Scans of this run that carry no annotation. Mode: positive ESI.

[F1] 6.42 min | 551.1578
145.029:22 177.054:999 178.056:124 195.059:44 321.097:54 339.108:143 339.151:58 340.118:22

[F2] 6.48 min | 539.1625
81.068:72 127.046:60 133.064:84 149.094:73 151.077:170 153.129:54 161.061:82 163.040:538 164.045:89 167.107:48 177.054:201 179.071:999 179.176:53 180.073:77 181.052:542 182.053:125 197.079:752 198.085:126 205.098:42 217.098:48 306.253:42 323.270:50 331.132:48 341.094:44 357.098:52 377.075:106

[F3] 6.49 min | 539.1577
109.066:57 110.076:38 133.066:103 137.064:31 149.062:31 149.099:56 151.075:103 161.059:134 162.072:61 163.037:403 164.048:49 169.084:40 175.172:37 177.055:96 179.070:999 180.071:75 181.049:517 182.053:48 183.056:52 195.071:51 197.082:787 323.072:44 339.134:42 341.114:55 377.083:86 377.132:47 377.222:30

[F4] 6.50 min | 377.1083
81.071:68 82.077:81 88.042:65 99.007:45 105.072:66 121.063:52 149.058:164 151.078:110 152.079:61 161.063:127 163.040:999 164.044:118 173.122:56 177.052:163 179.071:200 181.048:230 182.066:54 197.079:99 203.041:66 235.069:54 236.088:46 265.096:52 361.053:48

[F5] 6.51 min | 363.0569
178.122:253 194.085:225 201.090:285 205.106:183 274.047:183 287.054:302 302.037:623 330.038:566 331.062:246 334.042:183 348.048:999

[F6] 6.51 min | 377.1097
81.069:131 109.067:67 121.067:114 122.068:62 133.061:113 136.048:75 137.028:76 149.058:207 150.065:62 151.076:166 152.088:52 153.037:49 159.043:70 161.062:102 162.072:66 163.040:999 164.045:98 177.055:300 179.075:229 180.072:66 181.055:226 195.072:67 199.021:67 286.145:58 347.038:65 361.057:57 361.102:93 361.148:50

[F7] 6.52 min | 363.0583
121.080:199 162.123:168 274.042:224 274.085:162 302.041:588 330.035:505 331.051:334 348.050:999 349.049:245

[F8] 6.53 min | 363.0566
155.809:152 189.192:133 287.055:192 302.047:604 317.048:187 321.116:133 330.039:864 331.037:138 331.114:198 348.046:999 348.142:208 349.050:406

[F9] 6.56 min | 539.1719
49.051:25 81.071:45 85.026:28 105.068:23 109.023:26 133.065:81 134.107:26 145.049:39 151.076:110 161.059:137 163.040:522 164.043:67 167.104:28 169.084:34 177.056:176 178.074:27 179.072:999 180.074:177 181.050:654 182.055:53 197.081:650 198.079:57 280.080:32 339.092:45 357.101:64 359.084:28 377.093:75 377.150:32

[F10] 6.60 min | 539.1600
81.069:32 109.064:38 133.062:89 149.093:21 151.077:160 152.077:30 161.060:95 163.038:356 164.043:78 167.105:21 169.085:37 177.055:45 177.086:32 178.054:21 179.070:999 180.074:149 181.050:564 182.051:88 197.080:610 198.082:45 357.094:25 359.116:33 377.110:30

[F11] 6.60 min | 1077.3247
133.066:49 163.037:193 164.047:55 177.055:142 179.070:211 181.050:198 195.066:72 197.080:404 198.079:51 323.120:61 325.120:48 341.123:60 357.097:284 358.102:100 359.117:288 375.108:392 376.102:120 377.125:999 378.125:298 379.126:63 504.165:55 521.163:79 522.183:45 537.204:52 539.172:204 539.264:56 540.173:77 540.284:47

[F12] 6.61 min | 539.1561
81.068:27 109.064:32 133.069:49 151.076:151 161.061:167 162.057:20 163.039:373 164.043:55 169.086:34 177.053:64 179.071:999 180.072:132 181.049:684 182.057:74 197.081:618 198.084:96 341.120:24 359.116:41 377.131:20

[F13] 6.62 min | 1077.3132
163.039:180 177.055:71 179.069:214 179.150:33 180.071:60 181.048:310 182.052:53 197.079:589 198.083:71 305.129:33 325.117:62 326.070:52 341.126:107 357.098:127 358.123:43 359.113:268 360.118:89 375.105:161 376.112:103 377.126:999 378.126:198 503.182:58 521.162:65 539.175:343 540.182:56 540.221:76 701.202:42 879.229:35

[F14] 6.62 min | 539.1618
81.070:27 109.066:50 127.040:20 133.063:54 151.074:172 161.061:136 163.038:435 163.101:25 164.043:49 169.085:28 177.052:34 179.070:999 180.073:104 181.049:519 182.050:69 197.080:631 198.085:68 323.120:23 359.141:35 377.105:30

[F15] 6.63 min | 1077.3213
163.038:177 177.057:33 179.071:212 180.076:33 181.049:223 197.081:294 198.079:41 325.085:59 339.120:28 341.119:97 357.090:113 359.111:188 360.110:49 360.183:41 375.114:77 375.191:29 376.114:51 377.125:999 378.128:202 379.155:39 503.144:33 519.190:31 521.167:102 530.249:31 538.183:31 539.179:176 540.173:63 920.421:30

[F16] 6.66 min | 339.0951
69.036:51 81.032:62 85.031:85 97.027:75 117.031:51 145.029:321 146.029:60 153.071:51 161.059:50 177.055:999 178.061:109 202.042:49 225.101:50 250.990:49 321.111:54

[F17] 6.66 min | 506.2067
73.027:164 85.028:213 97.027:56 115.043:153 133.049:84 144.065:52 145.050:81 162.083:54 163.039:178 163.072:121 177.053:46 195.103:999 196.103:107 241.098:51 246.128:76 303.066:93

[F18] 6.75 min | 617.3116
159.079:188 173.094:38 177.052:36 177.081:52 213.129:55 237.120:46 255.138:161 273.149:999 274.154:207 275.183:41 281.170:39 291.152:86 292.162:37 294.157:33 333.215:36

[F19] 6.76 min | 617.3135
159.080:100 173.089:26 211.100:20 213.137:51 255.141:143 256.144:46 257.146:20 273.149:999 274.150:231 275.149:21 291.157:119 292.154:27

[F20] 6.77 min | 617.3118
159.080:100 213.128:70 255.138:153 256.135:33 273.148:999 274.153:177 274.227:21 275.156:31 291.159:129 292.160:23 309.162:35

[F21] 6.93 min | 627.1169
109.021:47 135.046:60 145.042:46 163.040:999 163.156:50 164.038:140 181.049:72 303.052:162 303.242:53 304.060:66 305.078:50 307.081:101 325.088:98 328.114:59

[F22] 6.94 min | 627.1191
145.031:25 163.039:999 164.042:118 177.050:26 181.046:52 219.106:27 303.046:205 303.121:61 304.051:65 305.059:40 307.085:64 311.078:38 325.095:96

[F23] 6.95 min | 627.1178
85.015:20 145.897:20 163.038:999 164.043:152 181.050:53 181.077:30 303.048:231 304.054:69 307.078:119 307.126:25 325.093:103 326.087:41 431.054:25 570.270:20

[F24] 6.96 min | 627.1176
163.040:999 164.043:142 165.042:22 177.066:25 303.049:288 304.050:81 304.106:30 307.085:97 325.095:113

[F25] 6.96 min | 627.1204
89.056:22 163.040:999 164.039:127 181.052:39 303.050:335 304.052:46 307.079:68 308.069:26 325.091:102 326.090:23

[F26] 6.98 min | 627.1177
135.047:27 163.039:999 164.044:109 177.056:29 181.050:45 303.050:330 304.048:54 307.080:83 325.089:143 326.112:39

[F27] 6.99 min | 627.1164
163.039:999 164.041:145 181.048:37 303.051:324 304.057:61 305.077:22 307.084:66 325.092:108 326.092:33

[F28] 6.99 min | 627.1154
163.039:999 164.043:95 181.052:29 303.051:350 304.054:44 307.083:78 325.091:124

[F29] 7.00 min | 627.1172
163.038:999 164.043:93 165.041:21 181.052:26 303.051:323 304.054:83 307.083:54 308.086:22 325.095:115 326.094:27

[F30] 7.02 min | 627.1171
163.039:999 164.041:95 181.048:21 303.049:455 304.049:75 307.079:88 325.094:166 326.096:46

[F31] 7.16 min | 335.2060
69.068:97 81.067:110 95.086:97 97.065:209 121.066:117 123.116:99 125.097:103 127.111:92 135.077:85 147.080:291 159.080:573 161.095:970 162.098:138 171.083:201 173.096:263 175.112:213 185.099:147 198.102:84 199.107:84 211.108:103 213.127:999 214.128:248 215.146:330 216.145:105 225.134:216 227.144:129 241.164:101 281.197:137

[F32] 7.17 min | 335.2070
67.056:85 97.064:109 107.085:68 121.064:100 123.114:85 127.111:70 143.105:68 147.079:101 159.080:502 161.094:804 162.099:78 171.081:207 173.098:409 175.111:207 185.095:186 198.107:71 199.111:90 201.127:97 211.110:151 213.126:999 214.130:130 215.143:505 216.144:110 225.124:125 226.138:74 227.144:154 239.138:68 281.192:85

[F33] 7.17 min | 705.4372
123.115:22 127.113:66 141.128:41 143.107:22 159.080:40 159.110:21 171.080:26 173.095:71 211.111:24 213.125:60 215.141:23 281.190:136 282.186:23 299.201:999 299.290:49 299.333:22 300.204:186 301.204:50 317.212:843 318.209:226 319.213:29 334.871:21 335.221:90 336.226:35 353.228:24

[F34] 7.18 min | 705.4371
127.113:86 141.128:26 159.079:60 161.102:25 213.125:100 214.131:29 215.143:27 225.120:32 281.189:135 299.200:999 300.202:196 317.212:865 318.216:169 335.221:95 336.218:29

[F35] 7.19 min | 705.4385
127.111:49 141.124:48 159.078:53 213.129:93 225.130:27 281.191:117 282.198:29 299.200:977 300.205:234 301.209:20 317.211:999 318.213:206 335.223:124 336.220:39

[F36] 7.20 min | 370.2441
71.048:139 81.069:88 109.099:140 121.062:95 123.122:114 127.109:317 141.128:143 159.080:985 160.084:112 161.096:203 171.079:427 173.098:167 175.112:122 185.096:195 197.097:140 199.113:374 211.113:157 212.112:99 213.127:999 214.130:132 215.148:207 225.128:479 227.137:94 271.196:134 281.188:440 282.198:116 299.196:443 307.089:112

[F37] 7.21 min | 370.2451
71.048:175 83.081:80 91.053:80 109.100:108 123.116:140 127.112:211 141.131:108 143.109:93 147.090:122 159.078:695 160.082:117 161.096:344 171.081:414 173.096:171 175.116:132 185.097:219 186.103:74 197.084:93 199.107:145 211.113:166 213.128:999 214.127:155 215.141:122 225.125:398 227.145:80 281.188:487 299.197:321 300.201:104

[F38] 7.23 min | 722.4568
177.052:74 195.075:55 197.105:62 207.149:89 214.163:66 281.188:78 282.219:75 283.180:55 299.201:739 300.208:168 301.232:65 317.210:999 318.217:215 335.219:609 336.226:133 353.228:244 354.243:82 370.256:319 371.255:157

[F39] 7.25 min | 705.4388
127.111:67 141.130:24 159.082:35 213.127:50 281.188:179 282.192:31 299.201:999 300.205:220 301.210:25 317.211:997 318.217:185 319.218:22 335.224:67 336.229:21

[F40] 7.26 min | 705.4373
127.112:56 141.126:32 159.082:50 213.128:44 225.129:24 281.190:149 282.199:30 299.200:982 300.203:164 301.206:26 317.211:999 318.214:208 319.214:27 335.222:83 336.223:29

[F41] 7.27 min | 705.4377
127.109:69 141.125:35 159.080:53 161.097:22 171.080:21 213.126:59 215.139:24 281.190:138 282.197:30 299.200:999 300.202:154 301.203:30 317.210:926 318.213:208 319.216:21 335.223:66 336.222:24

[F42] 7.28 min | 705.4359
127.111:53 141.128:25 159.079:49 171.078:21 201.126:22 213.127:65 225.129:21 281.189:121 282.195:35 299.200:999 300.204:189 317.211:854 318.215:172 335.222:72

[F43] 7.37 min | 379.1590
77.039:72 81.071:101 121.065:258 127.110:45 133.063:57 149.060:999 150.062:124 151.074:68 167.068:119 168.080:46 177.058:457 178.056:75 195.069:110 196.075:56 228.083:56

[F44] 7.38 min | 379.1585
121.066:214 149.061:999 150.064:130 167.071:134 177.054:395 178.055:138 195.068:151 241.040:76 266.103:49

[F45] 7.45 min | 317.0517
95.086:67 137.018:69 147.074:64 165.030:75 173.088:80 177.082:66 225.134:74 226.193:67 247.964:76 287.068:86 302.042:999 303.047:131

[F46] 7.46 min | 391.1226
109.079:23 121.065:49 137.061:44 145.028:85 146.029:57 147.040:30 149.061:90 150.065:20 159.050:22 177.055:999 178.060:160 179.070:40 181.107:20 195.066:138 264.135:20

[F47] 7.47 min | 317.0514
137.023:55 139.111:69 168.007:60 211.107:53 213.132:51 232.972:49 285.033:57 285.078:53 287.043:55 302.043:999 303.039:61

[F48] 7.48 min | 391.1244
93.070:24 133.062:23 137.059:45 145.027:129 146.030:29 149.059:107 161.059:30 175.035:39 177.055:999 178.057:202 179.067:127 195.063:165 196.065:24 197.078:57 203.059:24 221.064:21 274.103:23 284.184:25

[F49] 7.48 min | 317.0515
119.080:76 128.132:72 131.093:71 147.096:68 153.019:75 168.008:126 195.073:85 201.128:67 285.067:71 302.043:999 303.045:229

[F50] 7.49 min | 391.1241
81.043:24 81.069:30 117.033:22 121.063:70 133.063:29 137.056:29 138.067:21 145.029:133 146.028:23 149.059:114 151.075:48 159.049:33 159.077:24 173.059:28 177.055:999 177.161:24 178.058:166 179.072:75 195.064:112 196.067:59 196.109:21 201.052:28 211.035:27 235.063:29 276.148:24

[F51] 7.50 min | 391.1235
81.072:46 105.067:42 105.100:22 109.065:34 117.038:29 121.065:83 134.057:25 137.059:24 145.028:109 149.058:96 150.085:23 161.062:27 175.025:27 177.054:999 178.059:214 179.067:82 193.117:25 195.064:264 196.071:30 219.059:26 220.089:26 307.127:23

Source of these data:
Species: Eremophila phyllopoda
Acquired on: micrOTOF-Q II
Preparation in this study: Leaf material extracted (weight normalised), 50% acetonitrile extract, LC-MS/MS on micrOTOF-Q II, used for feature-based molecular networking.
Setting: eremean
Phylogenetic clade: h11
Material: leaf extract
Project: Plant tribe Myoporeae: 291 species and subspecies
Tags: Eremophila, Scrophulariaceae, Myoporeae, diterpenoid, serrulatane, viscidane
Accession: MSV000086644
